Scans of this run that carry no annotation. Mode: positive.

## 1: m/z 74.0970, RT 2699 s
LARGE [>20%]:
56.0501 74.0969
MEDIUM [5-20%]:
57.0341
SMALL [<5%]:
57.0453 70.0656

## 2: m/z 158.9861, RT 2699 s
LARGE [>20%]:
76.9334 90.9769 97.9916 117.9595
MEDIUM [5-20%]:
56.9654 58.9611 69.9063 72.0814 94.9439 116.0020 134.0123 135.9699 136.0081 158.9859
SMALL [<5%]:
100.0759 106.0416 115.0467 117.9977 118.9672 139.0179

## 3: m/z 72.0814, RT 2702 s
LARGE [>20%]:
55.0549 72.0813
MEDIUM [5-20%]:
57.0579
SMALL [<5%]:
53.0392 55.0186 56.0501 70.0656

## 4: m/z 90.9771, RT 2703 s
LARGE [>20%]:
73.0846
MEDIUM [5-20%]:
65.0391
SMALL [<5%]:
55.0790

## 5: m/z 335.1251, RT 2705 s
LARGE [>20%]:
335.1235
MEDIUM [5-20%]:
64.9780 70.8785 70.8816 91.0541 275.0938
SMALL [<5%]:
198.8565 275.3123

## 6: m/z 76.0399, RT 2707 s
LARGE [>20%]:
58.0657 59.0372 76.0398
MEDIUM [5-20%]:
58.0293
SMALL [<5%]:
58.9956

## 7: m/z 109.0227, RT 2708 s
LARGE [>20%]:
77.0015 86.0067
MEDIUM [5-20%]:
67.0548 82.0655 89.0083 98.0136 109.0225
SMALL [<5%]:
56.9654 65.9929 68.0499 70.0460 70.9422 74.9981 79.0545 81.0704 87.0043 88.9527 92.0499 95.0119

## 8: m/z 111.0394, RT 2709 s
LARGE [>20%]:
88.0046 97.0098
MEDIUM [5-20%]:
78.9993
SMALL [<5%]:
56.9655 60.0450 79.0184 87.0044 98.9616

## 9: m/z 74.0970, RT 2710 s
LARGE [>20%]:
56.0502 74.0969
MEDIUM [5-20%]:
57.0342
SMALL [<5%]:
57.0454 70.0656

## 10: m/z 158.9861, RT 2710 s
LARGE [>20%]:
58.9611 76.9334 90.9770 97.9916 117.9596
MEDIUM [5-20%]:
56.9655 72.0813 94.9438 116.0019 117.9979 134.0124 135.9700 136.0082 158.9859
SMALL [<5%]:
70.0655 106.0416 114.0914 115.0466 118.9668 139.0177

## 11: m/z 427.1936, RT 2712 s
LARGE [>20%]:
427.1932
MEDIUM [5-20%]:
213.0735 237.1098 299.1085 323.1474
SMALL [<5%]:
64.9780 65.0284 85.9035 93.0060 195.0627 195.2329 197.7740 205.2422 281.0979 386.8826 404.8072 409.9779 414.4933

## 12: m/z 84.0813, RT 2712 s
LARGE [>20%]:
56.0501 84.0811
SMALL [<5%]:
55.0549 67.0547 82.0652

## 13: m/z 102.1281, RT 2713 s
LARGE [>20%]:
56.9655 70.0131 79.0184 102.1280
MEDIUM [5-20%]:
61.0079 88.0235
SMALL [<5%]:
58.0658 60.0451 60.0814 74.0969 84.0812

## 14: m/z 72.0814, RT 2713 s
LARGE [>20%]:
55.0549 72.0813
MEDIUM [5-20%]:
57.0580
SMALL [<5%]:
53.0394 55.0185 56.0501 70.0657

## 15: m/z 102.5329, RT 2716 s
LARGE [>20%]:
56.9654 70.0131 79.0183
MEDIUM [5-20%]:
59.0610
SMALL [<5%]:
58.0656 60.0448 60.0815 61.0078 74.0967 88.0235 100.9129

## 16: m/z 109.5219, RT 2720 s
LARGE [>20%]:
77.9992 87.0044
SMALL [<5%]:
69.0452 72.9374 86.0068 90.9481 96.0096

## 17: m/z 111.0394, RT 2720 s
LARGE [>20%]:
88.0046
MEDIUM [5-20%]:
78.9994 97.0098
SMALL [<5%]:
56.9655 79.0182 83.0606 87.0044 99.0138

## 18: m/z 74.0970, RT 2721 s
LARGE [>20%]:
56.0502 74.0969
MEDIUM [5-20%]:
57.0342
SMALL [<5%]:
57.0454 70.0656

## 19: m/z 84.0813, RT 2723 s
LARGE [>20%]:
56.0502 84.0812
SMALL [<5%]:
55.0549 67.0549 69.0578 82.0655

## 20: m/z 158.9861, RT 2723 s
LARGE [>20%]:
76.9334 90.9769 97.9916 116.0020 117.9595
MEDIUM [5-20%]:
56.9655 58.9610 72.0812 94.9438 134.0123 135.9699 136.0081 139.0176 158.9859
SMALL [<5%]:
64.9779 100.0757 114.0921 115.0466 117.9976 118.9671

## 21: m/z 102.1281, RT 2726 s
LARGE [>20%]:
56.9655 70.0131 79.0183 102.1280
MEDIUM [5-20%]:
60.0449 61.0078 88.0235
SMALL [<5%]:
58.0657 60.0813 72.0814

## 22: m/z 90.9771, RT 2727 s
LARGE [>20%]:
73.0846
MEDIUM [5-20%]:
65.0391 71.0690

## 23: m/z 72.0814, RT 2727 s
LARGE [>20%]:
55.0549 72.0813
MEDIUM [5-20%]:
57.0579
SMALL [<5%]:
53.0392 55.0186 56.0501 70.0655

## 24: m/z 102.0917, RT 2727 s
LARGE [>20%]:
56.9654 70.0131 79.0183
MEDIUM [5-20%]:
61.0079 88.0234 102.0917
SMALL [<5%]:
60.0448 60.0813 74.0968 84.0811

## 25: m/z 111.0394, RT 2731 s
LARGE [>20%]:
88.0045 97.0098
MEDIUM [5-20%]:
78.9993
SMALL [<5%]:
56.9655 77.9992 79.0184 83.0607 87.0045

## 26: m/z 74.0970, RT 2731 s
LARGE [>20%]:
56.0501 74.0969
MEDIUM [5-20%]:
57.0341
SMALL [<5%]:
57.0454 70.0656

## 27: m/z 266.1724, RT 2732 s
LARGE [>20%]:
266.1725
MEDIUM [5-20%]:
56.9654
SMALL [<5%]:
243.0901

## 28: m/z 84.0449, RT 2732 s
LARGE [>20%]:
56.0501 84.0448
MEDIUM [5-20%]:
55.0549 67.0547
SMALL [<5%]:
82.0656

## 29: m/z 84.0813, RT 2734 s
LARGE [>20%]:
56.0502 84.0812
SMALL [<5%]:
55.0549 57.0535 67.0548 82.0655

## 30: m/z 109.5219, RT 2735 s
LARGE [>20%]:
77.9992 87.0044
SMALL [<5%]:
68.9939 69.0452 72.9376 86.0066 90.9479 96.0096

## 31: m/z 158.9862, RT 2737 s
LARGE [>20%]:
58.9611 76.9334 90.9770 97.9916 116.0020 117.9596
MEDIUM [5-20%]:
56.9654 72.0813 94.9439 117.9977 134.0126 135.9703 136.0079 139.0176 158.9860
SMALL [<5%]:
100.0759 100.1123 115.0466 118.9670 141.0651

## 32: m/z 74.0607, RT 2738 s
LARGE [>20%]:
56.0502 57.0342 74.0605
MEDIUM [5-20%]:
57.0454
SMALL [<5%]:
70.0656

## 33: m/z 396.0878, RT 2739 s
LARGE [>20%]:
104.9924 216.0238 336.0657 396.0868
MEDIUM [5-20%]:
62.9823 104.0083 132.9869 144.0392 172.0347
SMALL [<5%]:
154.9693 198.0492 286.0884

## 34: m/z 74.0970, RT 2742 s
LARGE [>20%]:
56.0501 74.0969
MEDIUM [5-20%]:
57.0341
SMALL [<5%]:
57.0454

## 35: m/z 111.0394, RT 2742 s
LARGE [>20%]:
88.0045 97.0097
MEDIUM [5-20%]:
78.9993
SMALL [<5%]:
56.9654 77.9989 79.0181 83.0607 87.0044

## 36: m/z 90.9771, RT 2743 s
LARGE [>20%]:
73.0846
MEDIUM [5-20%]:
65.0392 71.0690
SMALL [<5%]:
83.9761

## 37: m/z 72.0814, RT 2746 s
LARGE [>20%]:
55.0549 72.0813
MEDIUM [5-20%]:
57.0579
SMALL [<5%]:
53.0393 55.0186 56.0501 70.0657

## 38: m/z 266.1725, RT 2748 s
LARGE [>20%]:
266.1718
SMALL [<5%]:
56.0247 56.9654 57.0704 85.0280 96.0224 134.0327 136.0618 223.1150 243.0900

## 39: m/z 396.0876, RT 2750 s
LARGE [>20%]:
104.9924 216.0240 336.0656 396.0867
MEDIUM [5-20%]:
62.9823 104.0083 132.9870 144.0395 172.0343 286.0896
SMALL [<5%]:
64.9779 70.9530 154.9696 198.0492 290.0615

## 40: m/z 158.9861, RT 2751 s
LARGE [>20%]:
76.9334 90.9770 97.9915 116.0020 117.9595
MEDIUM [5-20%]:
56.9654 58.9611 72.0812 94.9438 134.0122 135.9699 136.0080 158.9856
SMALL [<5%]:
59.9308 100.0758 106.0415 115.0472 117.9975 118.9673 139.0179

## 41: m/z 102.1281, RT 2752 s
LARGE [>20%]:
56.9654 70.0131 79.0183 102.1280
MEDIUM [5-20%]:
61.0079 88.0234
SMALL [<5%]:
58.0658 60.0814 72.0811 74.0968

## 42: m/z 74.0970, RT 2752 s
LARGE [>20%]:
56.0501 74.0969
MEDIUM [5-20%]:
57.0341
SMALL [<5%]:
57.0454 70.0656

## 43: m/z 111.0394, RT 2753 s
LARGE [>20%]:
88.0046 97.0097
MEDIUM [5-20%]:
78.9993
SMALL [<5%]:
56.9655 60.0450 77.9991 79.0184 87.0042

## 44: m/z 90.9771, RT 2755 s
LARGE [>20%]:
73.0846
MEDIUM [5-20%]:
65.0391 71.0692

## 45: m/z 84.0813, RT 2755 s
LARGE [>20%]:
56.0501 84.0811
SMALL [<5%]:
55.0549 67.0547

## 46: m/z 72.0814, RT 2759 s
LARGE [>20%]:
55.0549 72.0813
MEDIUM [5-20%]:
57.0580
SMALL [<5%]:
53.0392 55.0186 56.0501 70.0657

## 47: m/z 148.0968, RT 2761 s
LARGE [>20%]:
58.0658 84.0447 84.0810 87.0446 102.0553 107.0605 130.0863 148.0967
MEDIUM [5-20%]:
52.9555 57.0007 64.9277 80.0500 85.0289 85.0649 88.0759 105.0702 112.0755 124.9686 130.0490

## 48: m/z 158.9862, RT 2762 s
LARGE [>20%]:
76.9334 90.9769 97.9916 117.9595
MEDIUM [5-20%]:
58.9611 72.0812 94.9438 116.0019 117.9978 134.0124 135.9703 136.0077 158.9858
SMALL [<5%]:
56.9654 64.9779 100.0759 106.0414 115.0468 118.9674 139.0175

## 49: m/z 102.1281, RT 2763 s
LARGE [>20%]:
56.9654 70.0131 79.0183 102.1280
MEDIUM [5-20%]:
60.0450 61.0080 88.0235
SMALL [<5%]:
60.0813 84.0812

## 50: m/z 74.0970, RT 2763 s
LARGE [>20%]:
56.0502 57.0342 74.0969
SMALL [<5%]:
57.0454 70.0656

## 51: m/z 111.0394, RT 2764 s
LARGE [>20%]:
88.0045 97.0098
MEDIUM [5-20%]:
78.9993 87.0044
SMALL [<5%]:
56.9653 60.0450 70.0656 77.9991 79.0183 83.0607

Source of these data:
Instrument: Q Exactive Plus
Study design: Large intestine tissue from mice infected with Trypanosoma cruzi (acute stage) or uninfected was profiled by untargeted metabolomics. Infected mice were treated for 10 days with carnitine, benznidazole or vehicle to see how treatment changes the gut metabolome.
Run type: blank
Method: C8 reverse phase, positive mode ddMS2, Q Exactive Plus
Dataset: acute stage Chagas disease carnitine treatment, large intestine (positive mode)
